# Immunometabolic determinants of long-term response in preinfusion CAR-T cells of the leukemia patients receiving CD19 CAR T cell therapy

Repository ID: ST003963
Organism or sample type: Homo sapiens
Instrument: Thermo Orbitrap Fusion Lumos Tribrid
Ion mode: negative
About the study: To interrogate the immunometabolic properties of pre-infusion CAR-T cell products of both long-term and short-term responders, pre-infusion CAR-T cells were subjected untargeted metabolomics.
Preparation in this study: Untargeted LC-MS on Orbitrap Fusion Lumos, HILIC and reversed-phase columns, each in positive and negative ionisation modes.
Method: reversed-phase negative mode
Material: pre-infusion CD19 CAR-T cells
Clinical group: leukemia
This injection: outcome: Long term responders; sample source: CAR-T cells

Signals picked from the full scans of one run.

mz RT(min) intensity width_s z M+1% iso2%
231.9319 0.04 8.8e5 8 1 10 -
207.9182 0.04 8.3e5 3 - - -
353.8495 0.04 7.4e5 3 1 7 -
321.8726 0.04 5.1e5 3 1 15 7
189.9320 0.04 3.8e5 11 1 18 31
336.8593 0.05 1.2e7 4 1 9 9
190.9288 0.05 1.1e7 8 1 2 -
146.9388 0.05 7.1e6 8 1 2 1
482.7897 0.05 4.6e6 4 1 16 23
554.7196 0.05 4.5e6 4 1 17 21
308.8641 0.05 3.0e6 4 1 6 5
408.7892 0.05 2.4e6 4 1 12 9
307.8563 0.05 2.0e6 24 - - -
334.8640 0.05 1.6e6 4 - - -
335.8625 0.05 1.3e6 5 - - -
102.9489 0.05 1.3e6 8 - - -
552.7245 0.05 1.1e6 4 - - -
202.0895 0.05 9.7e5 3 - - -
187.9292 0.05 9.2e5 6 - - -
480.7944 0.05 8.7e5 4 - - -
333.8597 0.05 7.5e5 4 - - -
700.6509 0.05 7.3e5 4 1 25 40
481.7932 0.05 7.1e5 4 - - -
553.7228 0.05 7.0e5 4 - - -
188.9335 0.05 6.8e5 8 - - -
202.0931 0.05 5.5e5 4 - - -
262.8586 0.05 5.4e5 4 - - -
143.9392 0.05 5.1e5 6 - - -
421.7977 0.05 5.1e5 3 - - -
340.8361 0.05 4.8e5 4 1 9 -
406.7939 0.05 4.8e5 3 1 34 -
672.6557 0.05 4.6e5 4 - - -
202.0582 0.05 4.0e5 8 - - -
486.7866 0.05 3.7e5 4 1 21 20
340.8551 0.05 3.7e5 7 1 10 -
144.9436 0.05 3.6e5 8 - - -
622.7075 0.05 3.6e5 6 1 23 29
558.7169 0.05 3.5e5 4 1 22 27
498.7845 0.05 3.5e5 37 - - -
123.9466 0.06 9.2e5 11 1 3 -
476.7768 0.06 5.5e5 7 1 14 -
326.8305 0.07 5.5e5 9 1 12 32
180.9000 0.07 4.1e5 15 - - -
453.7870 0.16 4.9e5 20 1 13 -
112.9994 0.19 4.3e5 48 - - -
134.0474 0.40 2.0e6 50 1 6 -
207.9307 0.40 1.3e6 39 - - -
225.8974 0.47 6.6e5 29 1 3 4
235.9262 0.57 3.3e6 39 1 4 2
145.9310 0.57 9.4e5 39 - - -
352.8538 0.58 6.6e5 34 - - -
261.8510 0.68 3.7e5 25 - - -
144.9235 0.68 3.6e5 45 - - -
116.9286 0.69 5.0e6 36 - - -
117.9287 0.69 6.1e5 35 - - -
173.9264 0.74 3.8e5 22 - - -
115.9209 0.76 5.0e5 20 - - -
158.9788 0.79 3.8e6 7 1 11 14
272.9590 0.79 2.0e6 5 1 28 26
174.9563 0.79 1.0e6 7 1 3 -
130.9838 0.79 8.2e5 7 1 12 13
275.9061 0.79 7.1e5 6 1 17 14
304.9090 0.79 5.3e5 6 1 19 -
288.9366 0.80 4.9e5 6 1 15 -
226.9662 0.84 1.2e6 3 1 12 14
202.0898 0.84 1.0e6 2 - - -
294.9537 0.84 8.6e5 3 1 15 15
362.9415 0.85 1.5e6 3 1 16 13
430.9288 0.85 5.8e5 3 1 18 13
498.9166 0.85 5.3e5 3 1 22 11
566.9039 0.85 5.1e5 3 1 28 -
634.8917 0.85 4.2e5 3 1 24 18
112.9858 0.86 7.9e6 2 - - -
394.8914 0.86 5.1e5 6 - - -
202.0894 0.89 3.8e6 5 - - -
202.0574 0.90 2.3e6 6 - - -
1070.1378 0.90 3.6e5 3 - - -
520.9110 0.91 2.8e7 3 1 9 4
588.8986 0.91 2.7e7 3 1 10 4
452.9236 0.91 2.7e7 3 1 8 3
316.9484 0.91 2.5e7 4 1 6 2
248.9608 0.91 2.3e7 4 1 5 2
384.9361 0.91 2.3e7 3 1 6 2
656.8865 0.91 1.7e7 3 1 11 4
112.9858 0.91 1.7e7 5 1 2 1
724.8740 0.91 1.5e7 3 1 12 4
792.8618 0.91 1.2e7 3 1 12 3
860.8490 0.91 7.8e6 3 1 16 3
180.9735 0.91 5.3e6 5 1 3 -
928.8371 0.91 4.8e6 3 1 18 -
604.8730 0.91 4.4e6 3 1 11 9
536.8853 0.91 4.2e6 3 1 7 8
758.8679 0.91 4.2e6 3 1 12 -
826.8559 0.91 3.9e6 3 1 16 -
996.8246 0.91 3.8e6 3 1 16 3
672.8607 0.91 3.5e6 3 1 12 8
690.8805 0.91 3.3e6 3 1 13 -
740.8481 0.91 3.1e6 3 1 15 11
894.8435 0.91 2.8e6 3 1 18 -
468.8975 0.91 2.8e6 3 1 9 9
808.8360 0.91 2.8e6 3 1 15 10
800.8490 0.91 2.6e6 3 1 22 -
1064.8123 0.91 2.6e6 3 1 19 -
834.8431 0.91 2.4e6 3 1 23 -
766.8553 0.91 2.3e6 3 1 19 -
868.8362 0.91 2.2e6 3 1 20 -
732.8615 0.91 2.0e6 3 1 19 -
962.8307 0.91 2.0e6 3 1 15 -
970.8181 0.91 1.8e6 3 - - -
902.8306 0.91 1.8e6 3 1 26 -
876.8231 0.91 1.7e6 3 1 20 11
698.8679 0.91 1.6e6 3 1 16 -
1132.8004 0.91 1.6e6 3 1 23 -
936.8244 0.91 1.6e6 3 1 22 -
1030.8179 0.91 1.5e6 3 1 24 -
400.9100 0.91 1.5e6 3 - - -
1004.8115 0.91 1.4e6 3 1 37 -
1200.7877 0.91 1.3e6 3 - - -
944.8107 0.91 1.3e6 3 1 23 11
793.3637 0.91 1.3e6 3 2 109 -
1038.8059 0.91 1.2e6 3 1 26 -
827.3577 0.91 1.2e6 3 2 52 -
1098.8065 0.91 1.1e6 3 1 23 -
1012.7985 0.91 1.1e6 3 1 22 -
759.3695 0.91 1.1e6 3 2 47 -
895.3451 0.91 1.1e6 3 - - -
725.3762 0.91 1.0e6 3 - - -
1106.7935 0.91 1.0e6 3 1 27 -
861.3512 0.91 1.0e6 3 2 124 -
1072.8000 0.91 1.0e6 2 1 31 -
1166.7934 0.91 9.6e5 2 - - -
1268.7748 0.91 9.3e5 3 1 27 -
314.9329 0.91 9.2e5 5 - - -
1080.7868 0.91 8.3e5 3 1 30 -
332.9226 0.91 8.1e5 4 - - -
1140.7872 0.91 7.7e5 3 1 32 -
1234.7806 0.91 7.7e5 2 - - -
691.3820 0.91 7.6e5 3 2 57 -
664.8740 0.91 7.6e5 3 - - -
929.3388 0.91 7.5e5 3 2 112 -
1242.7691 0.91 7.2e5 3 - - -
835.3448 0.91 7.1e5 3 2 76 -
842.8294 0.91 7.0e5 3 - - -
622.8928 0.91 7.0e5 3 - - -
1336.7639 0.91 6.9e5 2 - - -
997.3262 0.91 6.8e5 3 2 92 -
1148.7746 0.91 6.8e5 3 1 36 -
1276.7626 0.91 6.7e5 3 1 37 -
910.8174 0.91 6.5e5 3 - - -
1174.7809 0.91 6.5e5 3 - - -
963.3321 0.91 6.5e5 3 - - -
801.3505 0.91 6.4e5 3 2 87 -
1216.7616 0.91 6.3e5 2 1 26 -
1208.7746 0.91 6.2e5 3 1 54 -
978.8049 0.91 6.2e5 2 1 50 -
202.0426 0.91 6.1e5 3 - - -
1310.7575 0.91 6.0e5 2 - - -
869.3389 0.91 5.9e5 3 2 74 -
733.3631 0.91 5.8e5 3 2 66 -
1302.7673 0.91 5.7e5 3 - - -
1031.3197 0.91 5.6e5 2 2 65 -
767.3565 0.91 5.6e5 3 2 81 -
937.3260 0.91 5.3e5 3 2 66 -
903.3321 0.91 5.2e5 3 2 89 -
1092.8000 0.91 5.2e5 2 - - -
1005.3133 0.91 5.1e5 3 2 104 -
1046.7943 0.91 5.1e5 2 - - -
971.3203 0.91 5.1e5 2 - - -
1039.3077 0.91 4.9e5 3 2 65 -
1073.3016 0.91 4.8e5 2 2 65 -
1065.3139 0.91 4.8e5 3 2 103 -
1344.7505 0.91 4.6e5 2 - - -
774.8419 0.91 4.5e5 3 - - -
657.3888 0.91 4.4e5 3 - - -
1002.1495 0.91 4.2e5 2 - - -
1160.7877 0.91 4.2e5 2 - - -
1099.3077 0.91 4.0e5 2 - - -
1404.7509 0.91 4.0e5 2 - - -
1047.4751 0.91 4.0e5 2 - - -
1138.1249 0.91 3.9e5 3 - - -
1206.1120 0.91 3.9e5 2 - - -
1114.7820 0.91 3.9e5 3 1 98 -
699.3697 0.91 3.7e5 3 2 70 -
630.8825 0.91 3.7e5 3 - - -
1110.1362 0.91 3.7e5 2 - - -
1042.1495 0.91 3.7e5 2 - - -
1133.3020 0.91 3.6e5 3 2 102 -
264.9348 0.91 3.6e5 4 - - -
706.8544 0.91 3.6e5 3 - - -
1235.2834 0.91 3.5e5 2 - - -
246.9452 0.92 6.2e5 5 - - -
518.8955 0.92 3.5e5 4 - - -
178.2913 0.92 5.3e5 2 - - -
254.9267 0.94 9.2e6 2 - - -
164.9574 0.94 7.8e6 3 - - -
322.9143 0.94 6.3e6 2 - - -
374.9070 0.94 4.5e6 2 - - -
390.9020 0.94 4.4e6 2 - - -
442.8945 0.94 4.3e6 2 - - -
510.8818 0.94 4.0e6 2 - - -
458.8895 0.94 3.4e6 2 - - -
578.8694 0.94 3.1e6 2 - - -
232.9447 0.94 2.8e6 2 - - -
202.4727 0.94 1.5e6 3 3 48 -
202.0993 0.94 1.1e6 6 - - -
186.9393 0.94 9.6e5 2 - - -
714.8449 0.94 8.9e5 2 - - -
201.3518 0.94 7.7e5 6 - - -
202.0644 0.94 6.2e6 4 - - -
306.9195 0.94 5.8e6 2 - - -
238.9319 0.94 5.3e6 2 - - -
202.0900 0.94 5.2e6 5 - - -
102.9570 0.94 5.1e6 2 - - -
244.8978 0.94 4.6e6 2 - - -
312.8855 0.94 3.7e6 2 - - -
202.0612 0.94 3.5e6 5 - - -
302.8567 0.94 2.1e6 2 - - -
104.9540 0.94 1.7e6 2 - - -
222.9160 0.94 1.2e6 2 - - -
202.1025 0.94 9.8e5 6 - - -
808.3129 0.94 9.4e5 6 - - -
376.8102 0.94 6.4e5 2 - - -
296.8698 0.94 3.6e5 3 - - -
237.0918 0.95 7.4e6 3 1 10 4
234.8691 0.95 4.0e6 3 - - -
278.8300 0.95 3.8e6 2 - - -
202.0932 0.95 3.6e6 7 - - -
276.8330 0.95 2.9e6 2 - - -
236.8662 0.95 2.6e6 3 - - -
280.8272 0.95 2.0e6 2 - - -
292.8279 0.95 2.0e6 3 - - -
218.8742 0.95 1.8e6 2 - - -
220.8715 0.95 1.6e6 2 - - -
202.1056 0.95 1.1e6 2 - - -
202.4764 0.95 9.7e5 5 - - -
414.7842 0.95 6.8e5 3 - - -
296.8219 0.95 6.8e5 3 - - -
464.7324 0.95 6.2e5 2 - - -
494.7248 0.95 5.6e5 3 - - -
476.7331 0.95 5.3e5 3 - - -
552.6839 0.95 4.3e5 3 - - -
492.7279 0.95 3.6e5 3 - - -
295.0505 0.96 3.1e6 3 1 8 32
156.9256 0.96 3.0e6 3 - - -
202.0962 0.96 2.3e6 7 - - -
352.7837 0.96 2.2e6 3 - - -
350.7867 0.96 1.9e6 3 - - -
294.8249 0.96 1.8e6 3 - - -
201.6833 0.96 1.4e6 6 - - -
354.7809 0.96 1.1e6 3 - - -
466.7040 0.96 8.8e5 2 - - -
336.7890 0.96 8.1e5 2 - - -
530.6540 0.96 6.5e5 2 - - -
338.7860 0.96 5.6e5 2 - - -
394.7479 0.96 5.4e5 2 - - -
201.0716 0.96 4.9e5 5 - - -
392.7530 0.96 4.8e5 2 - - -
510.6659 0.96 4.7e5 2 - - -
486.6702 0.96 4.5e5 2 - - -
484.6739 0.96 4.3e5 2 - - -
474.7399 0.96 3.6e5 3 - - -
508.6692 0.96 3.6e5 2 - - -
440.7200 0.96 3.5e5 2 - - -
268.8014 0.97 7.6e6 3 - - -
270.7984 0.97 4.9e6 3 - - -
266.8043 0.97 4.5e6 3 - - -
330.8019 0.97 2.2e6 3 - - -
210.8423 0.97 2.2e6 3 - - -
152.8841 0.97 2.1e6 3 - - -
410.7424 0.97 2.1e6 3 - - -
150.8871 0.97 2.1e6 3 - - -
272.8431 0.97 2.0e6 3 - - -
468.7010 0.97 1.9e6 3 - - -
124.0076 0.97 1.9e6 2 - - -
270.8460 0.97 1.9e6 3 - - -
326.7602 0.97 1.8e6 2 - - -
388.7605 0.97 1.7e6 2 - - -
328.8047 0.97 1.7e6 3 - - -
208.8450 0.97 1.6e6 3 - - -
470.6980 0.97 1.6e6 3 - - -
272.7955 0.97 1.5e6 2 - - -
328.7573 0.97 1.5e6 2 - - -
560.5919 0.97 1.5e6 2 - - -
502.6334 0.97 1.5e6 2 - - -
412.7394 0.97 1.5e6 3 - - -
528.6570 0.97 1.4e6 2 - - -
526.6600 0.97 1.4e6 2 - - -
444.6746 0.97 1.3e6 2 - - -
442.6774 0.97 1.3e6 2 - - -
562.5891 0.97 1.2e6 2 - - -
408.7454 0.97 1.2e6 3 - - -
586.6155 0.97 1.2e6 2 - - -
500.6364 0.97 1.2e6 2 - - -
504.6304 0.97 1.1e6 2 - - -
212.8397 0.97 1.1e6 3 - - -
558.5948 0.97 1.1e6 2 - - -
390.7577 0.97 1.0e6 2 - - -
386.7160 0.97 1.0e6 2 - - -
332.7989 0.97 1.0e6 3 - - -
384.7189 0.97 9.7e5 2 - - -
446.6716 0.97 9.5e5 2 - - -
140.0121 0.97 9.3e5 3 - - -
386.7635 0.97 9.2e5 2 - - -
392.8023 0.97 8.7e5 4 - - -
324.7631 0.97 8.7e5 2 - - -
472.7427 0.97 8.3e5 3 - - -
584.6185 0.97 8.1e5 2 - - -
530.7015 0.97 7.8e5 3 - - -
284.7754 0.97 7.7e5 2 - - -
412.7871 0.97 7.0e5 4 - - -
330.7544 0.97 6.9e5 2 - - -
564.5861 0.97 6.9e5 2 - - -
644.5747 0.97 6.6e5 2 - - -
274.8401 0.97 6.2e5 3 - - -
588.6126 0.97 6.1e5 2 - - -
388.7131 0.97 6.0e5 2 - - -
470.7458 0.97 5.8e5 3 - - -
286.7726 0.97 5.6e5 2 - - -
472.6952 0.97 5.5e5 2 - - -
524.6630 0.97 5.3e5 2 - - -
197.9719 0.97 5.2e5 3 - - -
506.6271 0.97 5.1e5 2 - - -
544.6291 0.97 5.1e5 2 - - -
542.6334 0.97 4.8e5 2 - - -
450.7610 0.97 4.8e5 3 - - -
602.5882 0.97 4.7e5 2 - - -
504.6773 0.97 4.6e5 2 - - -
532.6984 0.97 4.4e5 3 - - -
282.7785 0.97 4.4e5 2 - - -
426.7164 0.97 4.3e5 2 - - -
448.7641 0.97 4.1e5 3 - - -
404.7342 0.97 4.0e5 2 - - -
588.6598 0.97 4.0e5 2 - - -
415.0099 0.97 3.8e5 3 - - -
506.6734 0.97 3.7e5 2 - - -
528.7042 0.97 3.5e5 2 - - -
353.0094 0.97 3.5e5 3 - - -
154.9287 0.98 9.6e6 6 - - -
162.8398 0.98 3.4e6 12 - - -
160.8427 0.98 3.4e6 12 - - -
212.8872 0.98 2.3e6 3 - - -
214.8843 0.98 1.5e6 3 - - -
215.0330 0.98 1.3e6 5 - - -
332.8465 0.98 1.2e6 4 - - -
136.9180 0.98 8.9e5 5 - - -
390.8052 0.98 8.8e5 3 - - -
334.8437 0.98 8.0e5 4 - - -
181.9666 0.98 7.3e5 3 - - -
132.0307 0.98 5.9e5 3 - - -
276.8847 0.98 5.6e5 5 - - -
354.8284 0.98 5.6e5 5 - - -
357.0513 0.98 5.2e5 5 - - -
256.8772 0.98 4.7e5 5 - - -
217.0301 0.98 4.0e5 3 - - -
153.8692 0.99 2.7e6 10 - - -
155.8663 0.99 1.8e6 10 - - -
164.8368 0.99 1.1e6 11 - - -
157.8635 0.99 4.1e5 28 - - -
274.8877 1.00 1.7e6 5 - - -
394.8469 1.00 7.5e5 4 - - -
168.0437 1.00 4.7e5 3 - - -
214.0492 1.00 3.6e5 3 - - -
216.9289 1.01 3.6e6 6 - - -
132.9468 1.01 3.5e6 7 - - -
198.9194 1.01 1.6e6 7 - - -
336.8883 1.01 1.4e6 5 - - -
134.9437 1.01 1.2e6 4 - - -
266.0054 1.01 5.5e5 3 - - -
456.8475 1.01 5.1e5 5 - - -
204.0038 1.01 5.0e5 2 - - -
434.8655 1.01 3.9e5 5 - - -
217.0488 1.02 6.1e6 4 1 7 34
146.0464 1.02 5.2e6 4 1 6 -
314.9064 1.02 9.1e5 5 - - -
128.0357 1.02 6.6e5 3 1 6 -
242.0805 1.02 3.9e5 4 - - -
181.0724 1.03 8.2e5 4 1 7 -
473.0224 1.03 7.8e5 6 1 16 70
202.0453 1.03 4.3e5 4 - - -
357.1049 1.04 8.4e7 4 1 14 3
477.0639 1.04 8.1e6 4 1 14 4
415.0637 1.04 5.7e6 4 1 13 32
194.9477 1.04 4.6e6 6 - - -
176.9366 1.04 3.8e6 6 - - -
597.0234 1.04 2.0e6 4 1 14 5
737.1993 1.04 1.8e6 3 1 23 8
715.2173 1.04 1.4e6 3 1 32 7
535.0228 1.04 1.3e6 4 1 14 34
195.0522 1.04 1.1e6 4 1 6 -
257.8120 1.04 8.8e5 5 - - -
575.0411 1.04 8.2e5 4 1 12 -
259.8089 1.04 7.5e5 6 - - -
279.0494 1.04 6.8e5 4 - - -
716.9827 1.04 5.0e5 4 1 12 -
857.1587 1.04 3.8e5 3 1 31 -
455.0822 1.05 5.8e6 3 1 13 4
355.0896 1.05 6.8e5 4 1 17 53
221.8351 1.05 6.6e5 8 - - -
445.9935 1.05 4.7e5 4 1 24 35
259.0231 1.05 4.5e5 7 - - -
